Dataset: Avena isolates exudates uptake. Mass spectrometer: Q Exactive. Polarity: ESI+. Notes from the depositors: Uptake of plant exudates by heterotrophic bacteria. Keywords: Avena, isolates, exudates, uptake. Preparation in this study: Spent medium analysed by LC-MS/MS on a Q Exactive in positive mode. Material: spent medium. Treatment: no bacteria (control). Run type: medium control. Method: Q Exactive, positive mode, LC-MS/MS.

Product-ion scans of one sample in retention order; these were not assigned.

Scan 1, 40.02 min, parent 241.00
241.0039:100 223.9772:13 232.0042:11 213.9937:11 166.9009:7 196.9121:7 62.0937:7 149.9718:7 101.0136:7 182.8451:6 164.0364:6

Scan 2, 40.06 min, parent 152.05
152.0478:100 59.0741:20 58.0662:12 107.0865:2 109.0655:2

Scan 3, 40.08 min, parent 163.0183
163.0189:100 105.0342:14 139.0188:12 121.0084:4 139.0087:2 81.0008:2

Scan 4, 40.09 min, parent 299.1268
187.0020:100 130.9391:41 243.0643:16 153.0134:10 94.1064:3 197.1824:3 57.0709:3 80.9400:3

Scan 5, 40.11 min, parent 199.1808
74.0975:100 199.1816:91 100.0765:36 111.1175:20 69.0709:18 118.9076:3 83.0866:3 55.0639:2

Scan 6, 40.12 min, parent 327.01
98.9851:100 174.9929:48 251.0006:18 128.9542:5 72.9359:5 89.0901:5 294.7021:4 106.9606:4 50.0224:3

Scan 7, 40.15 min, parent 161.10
161.0967:100 119.0196:30 133.0657:22 117.0707:6 58.9748:5

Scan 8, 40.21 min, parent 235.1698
235.1703:100 179.1064:12 128.9542:6 57.0710:2 116.0707:1

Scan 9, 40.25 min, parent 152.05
152.0479:100 59.0741:20 58.0664:12

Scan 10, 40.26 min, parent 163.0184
163.0190:100 105.0343:15 139.0184:9 121.0084:5 145.0657:3 157.8129:3 123.9802:2 106.8913:2 78.9772:2 79.0872:2

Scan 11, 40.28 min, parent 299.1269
187.0019:100 130.9392:38 243.0648:18 153.0140:14 212.8853:4 125.8540:3 84.9205:3 57.0711:3 97.0181:3 88.1189:2 65.9865:2

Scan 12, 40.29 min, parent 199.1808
74.0975:100 199.1815:72 100.0765:33 111.1177:18 69.0710:10 72.0455:3 172.1388:3 165.0492:2 97.0296:2

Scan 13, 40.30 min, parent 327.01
98.9851:100 174.9927:72 251.0021:23 195.8054:6 260.2509:5 72.0549:4

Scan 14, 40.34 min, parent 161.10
161.0970:100 133.0659:11 119.0196:11 137.0301:6 58.9834:5 133.1017:5 114.0914:5

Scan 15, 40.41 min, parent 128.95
62.9829:100 55.0554:91 53.9749:20

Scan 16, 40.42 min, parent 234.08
149.0604:100 205.1231:87 234.0780:82 144.9936:59 206.1258:32 112.0741:14 150.0641:9 128.9543:7 69.0345:6 57.0708:4 105.0299:4 56.0214:3

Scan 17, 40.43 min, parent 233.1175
205.1232:100 149.0603:93 233.1178:47 144.9934:12 69.0346:9 206.1270:9 121.0292:7 150.0637:6 112.0739:2 177.0918:1

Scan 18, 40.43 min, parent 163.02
163.0188:100 139.0190:14 105.0344:10 121.0082:6 62.0162:1

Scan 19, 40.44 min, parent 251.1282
233.1181:100 205.1231:50 149.0603:29 98.9850:19 234.1216:11 241.9875:8 81.0708:5 136.0624:5 206.1261:5 59.0502:4 121.1016:3 95.0862:2 104.1080:2 69.0347:2

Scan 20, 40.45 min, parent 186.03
181.0294:100 163.0188:98 88.0225:32 83.0865:3 144.0660:3 130.9393:3 139.0183:3 121.0083:2 182.0334:2 138.0555:2 107.9794:1 164.0222:1 57.0713:1

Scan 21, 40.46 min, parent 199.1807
74.0975:100 199.1817:80 100.0765:27 111.1178:23 69.0709:20 95.0610:4 154.1342:3 60.0819:3 111.0443:3 72.0455:3 75.1005:2 119.8937:2 55.0342:2

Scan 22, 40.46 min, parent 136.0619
136.0624:100 91.0551:1 95.0867:1 109.1019:1 67.0551:1 96.0760:1 109.0656:1 88.9489:1

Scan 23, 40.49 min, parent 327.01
98.9851:100 174.9930:44 251.0018:20 293.1997:3 159.8954:3 303.8489:2 202.0955:2

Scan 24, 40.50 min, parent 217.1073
217.1077:100 155.0709:64 173.0815:60 111.0448:33 129.0553:11 199.0967:10 89.0607:8 144.9936:4 156.0740:3 101.0606:3 174.0856:3 127.0759:2 83.0500:2 103.9737:2

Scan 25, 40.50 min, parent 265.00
241.9886:100 223.9778:43 256.0037:36 247.1334:6 219.1396:4 149.0603:3 148.0657:3 211.0763:3 73.0590:3 65.0859:3

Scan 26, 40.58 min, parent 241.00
213.9930:100 232.0044:78 223.9775:76 85.9137:9 60.0456:8 200.8924:8 213.0054:8

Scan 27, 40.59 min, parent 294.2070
221.1180:100 277.1802:38 294.2070:24 85.0294:21 128.9541:4 100.0402:4 222.1218:4 57.0710:2 165.0551:2 154.1996:2 162.9654:2 127.1449:2

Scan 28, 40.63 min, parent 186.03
163.0187:100 181.0294:98 88.0225:50 83.0866:8 139.0185:3 121.0083:3 130.9388:2 182.0332:2 142.0692:2 146.0495:2 69.0033:1

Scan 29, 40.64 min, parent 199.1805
74.0974:100 199.1820:70 111.1176:39 69.0709:38 100.0764:26 83.0863:3 175.9857:3 112.1209:2 55.0556:2 72.0450:1 57.0709:1 71.0868:1

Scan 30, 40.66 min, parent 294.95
294.9529:100 221.1178:85 277.1810:38 85.0293:31 184.0205:13 222.1215:11 128.9538:8 240.0850:6 146.9494:6

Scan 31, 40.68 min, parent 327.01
98.9850:100 174.9928:50 251.0012:17 327.0082:2 249.8355:1 188.1546:1 170.1724:1 199.2170:1

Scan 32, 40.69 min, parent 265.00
241.9882:100 223.9776:42 256.0041:29 196.9666:2

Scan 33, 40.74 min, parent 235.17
235.1696:100 128.9541:63 179.1064:9 113.0602:4 57.0711:2 75.9964:2 225.8047:2 54.9642:1

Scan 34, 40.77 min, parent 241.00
213.9934:100 232.0042:66 223.9772:57 60.0454:15 209.0613:7 83.0041:4 68.9487:4 78.9342:3 83.8860:3

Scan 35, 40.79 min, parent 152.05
152.0478:100 59.0740:21 58.0662:14 95.0862:1

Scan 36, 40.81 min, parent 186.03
163.0187:100 181.0292:98 88.0225:95 128.9542:6 83.0864:6 130.9392:4 142.0694:3 139.0181:3 181.9173:3 78.0857:3 153.0436:3 114.9626:3 56.9000:2

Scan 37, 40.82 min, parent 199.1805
74.0974:100 199.1816:75 100.0765:26 111.1175:26 69.0709:19 83.0865:6 175.9861:3 72.0454:2 117.1033:2 75.1008:2 190.8743:2 113.0970:1 71.9534:1 119.8747:1

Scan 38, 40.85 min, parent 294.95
294.9534:100 128.9542:30 184.0201:28 240.0822:9 221.1181:8 209.1903:7 256.2206:6 82.0173:6

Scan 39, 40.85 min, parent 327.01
98.9850:100 174.9927:59 251.0010:15 245.2026:3 221.9466:3 245.9958:2 251.8425:2 219.1501:2

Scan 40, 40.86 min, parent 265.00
241.9883:100 223.9776:43 256.0040:33 196.9675:3 237.9941:2 251.9841:1

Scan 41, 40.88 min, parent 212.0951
212.0959:100 88.0765:15 81.3788:2 70.1224:2 64.5405:2

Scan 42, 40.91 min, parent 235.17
235.1699:100 128.9541:63 179.1067:4 144.9931:2 88.0224:2

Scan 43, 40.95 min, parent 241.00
213.9933:100 232.0042:69 223.9772:55 60.0453:7 223.2115:3 196.9668:3

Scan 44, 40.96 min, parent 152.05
152.0478:100 59.0741:14 58.0662:11 56.0318:1

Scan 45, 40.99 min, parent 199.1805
74.0974:100 199.1814:83 100.0765:36 111.1176:16 69.0709:14 117.1033:2 83.0865:2 72.0454:2 112.9035:2 75.1005:1 60.9669:1

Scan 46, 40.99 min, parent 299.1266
187.0014:100 130.9391:54 243.0648:15 153.0135:4 212.8852:4 57.0709:3

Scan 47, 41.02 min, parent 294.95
294.9528:100 240.0816:15 184.0200:14 128.9538:13 123.8886:7 204.0051:7 81.0206:7

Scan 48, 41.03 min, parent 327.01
98.9849:100 174.9928:58 251.0012:21 103.8715:3 88.0768:3 63.9400:2 161.8313:2

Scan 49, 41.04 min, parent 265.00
241.9882:100 223.9777:45 256.0037:30 196.9666:2 242.9906:2

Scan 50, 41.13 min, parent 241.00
213.9930:100 232.0039:81 223.9777:51 196.9668:4

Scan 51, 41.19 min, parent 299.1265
187.0020:100 130.9392:43 243.0645:20 57.0711:7 153.0133:5 135.1270:5 87.0840:4 53.0583:3

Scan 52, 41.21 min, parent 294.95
294.9530:100 128.9539:13 184.0195:11 152.9316:8 77.9959:6

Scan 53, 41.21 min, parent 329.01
98.9850:100 174.9928:37 176.9889:18 252.9982:12 251.0008:3 82.0388:3 251.7408:3

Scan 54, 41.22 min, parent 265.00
241.9882:100 223.9776:43 256.0039:33 237.9929:4 196.9668:2

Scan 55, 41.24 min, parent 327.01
98.9850:100 174.9928:41 251.0017:14 157.0964:2 128.9532:2

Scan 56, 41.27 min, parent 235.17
235.1701:100 128.9542:54 179.1072:4 144.9934:3 147.0537:2 90.8678:2 106.0205:2

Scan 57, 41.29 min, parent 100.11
59.0615:100 83.0865:19 55.0553:8 60.0455:5 100.1128:5

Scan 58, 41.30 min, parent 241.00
213.9932:100 232.0039:76 223.9779:59 196.9669:5 212.8920:4 116.9089:3 102.9463:3

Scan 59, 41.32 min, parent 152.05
152.0478:100 59.0740:19 58.0662:13 111.9313:2 52.9275:1

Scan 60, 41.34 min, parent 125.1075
125.1080:100 111.0212:30 121.0172:3 69.0460:2

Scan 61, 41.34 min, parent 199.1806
74.0975:100 199.1814:79 100.0766:34 111.1177:15 69.0708:13 117.1035:2 83.0864:2 72.0454:2

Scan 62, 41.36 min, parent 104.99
60.0819:100 58.0662:23

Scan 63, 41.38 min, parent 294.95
294.9531:100 184.0198:23 128.9540:13 240.0825:6 189.8171:5 54.9618:4

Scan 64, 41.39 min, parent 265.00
241.9883:100 223.9774:44 256.0039:32 251.9829:2 237.9933:2 214.9783:1

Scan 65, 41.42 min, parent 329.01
98.9850:100 174.9928:37 252.9981:14 176.9895:13 251.0016:4 116.9958:3 209.8743:3 74.9976:2

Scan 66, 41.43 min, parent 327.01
98.9850:100 174.9928:51 251.0009:17 88.0767:4 308.8365:3 222.9545:3 228.0313:3 135.9276:3 143.0177:3

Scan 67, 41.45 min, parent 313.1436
91.0551:100 149.0240:65 272.9706:12

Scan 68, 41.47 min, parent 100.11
59.0615:100 83.0864:15 55.0553:7 60.0456:6 100.1127:4

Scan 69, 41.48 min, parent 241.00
213.9932:100 232.0039:77 223.9773:53 140.9204:5 212.8761:4 73.0296:4 71.9563:4 58.9474:3

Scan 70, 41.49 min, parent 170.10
170.0972:100 89.0718:88 72.0454:38 83.0863:8 166.9804:2

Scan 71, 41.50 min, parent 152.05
152.0479:100 59.0741:20 58.0663:13 84.0169:2 94.9934:2

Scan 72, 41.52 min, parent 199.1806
74.0974:100 199.1812:88 100.0766:40 111.1176:20 69.0708:14 175.9867:2 83.0867:2

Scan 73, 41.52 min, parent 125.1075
125.1079:100 111.0212:17 69.0459:2 70.0358:2

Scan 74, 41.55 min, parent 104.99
60.0818:100 53.0396:14 88.0228:13 52.9050:10

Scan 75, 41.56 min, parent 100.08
59.0615:100 100.0765:56 83.0865:15 55.0553:7 60.0456:5

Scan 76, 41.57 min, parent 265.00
241.9882:100 223.9775:41 256.0038:29 196.9671:3 237.9936:1

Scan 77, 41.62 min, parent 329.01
98.9850:100 174.9928:34 176.9900:14 251.0021:4 252.9994:4 228.1365:3 88.0770:2

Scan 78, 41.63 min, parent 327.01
98.9850:100 174.9930:52 251.0007:17 88.0766:6 154.0900:3

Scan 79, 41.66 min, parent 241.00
213.9929:100 232.0034:80 223.9781:64 189.0027:6 168.9163:5 186.0303:5 73.0347:4 51.0291:4

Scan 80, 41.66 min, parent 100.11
59.0615:100 83.0864:10 60.0455:6 55.0554:4 100.1128:3

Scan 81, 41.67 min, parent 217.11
217.1070:100 173.0811:41 155.0708:40 111.0449:8 199.0980:5 165.9682:4 95.8911:4 71.8834:3

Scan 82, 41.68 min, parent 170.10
170.0970:100 89.0718:78 72.0453:29 83.0864:5 138.9562:2

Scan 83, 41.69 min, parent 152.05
152.0477:100 58.0662:19 59.0741:16 89.0608:3 56.0814:3

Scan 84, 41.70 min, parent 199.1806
74.0974:100 199.1815:72 100.0765:36 111.1173:13 69.0710:12 72.0455:3 117.1027:2 134.8486:2 75.1006:2

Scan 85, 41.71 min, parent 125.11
125.1079:100 111.0211:11 69.0457:2 79.9042:1 110.0843:1 63.0177:1 77.0998:1 51.9341:1

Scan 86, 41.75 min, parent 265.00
241.9883:100 223.9776:41 256.0040:29

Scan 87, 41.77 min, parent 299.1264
187.0019:100 130.9389:45 243.0643:11 153.0133:8 263.9102:6

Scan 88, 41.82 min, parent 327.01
98.9850:100 174.9928:43 251.0007:18 135.1174:3 318.3535:3 216.8418:2 181.0374:2

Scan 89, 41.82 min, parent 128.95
62.9828:100 112.0763:18

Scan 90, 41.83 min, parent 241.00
213.9931:100 232.0040:73 223.9775:64 212.0367:5 138.0812:5 50.9829:4 64.0506:4

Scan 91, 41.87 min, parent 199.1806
74.0974:100 199.1812:74 100.0765:32 111.1175:14 69.0709:13 72.0455:2 83.0864:2 106.0258:1 58.0138:1 54.9151:1
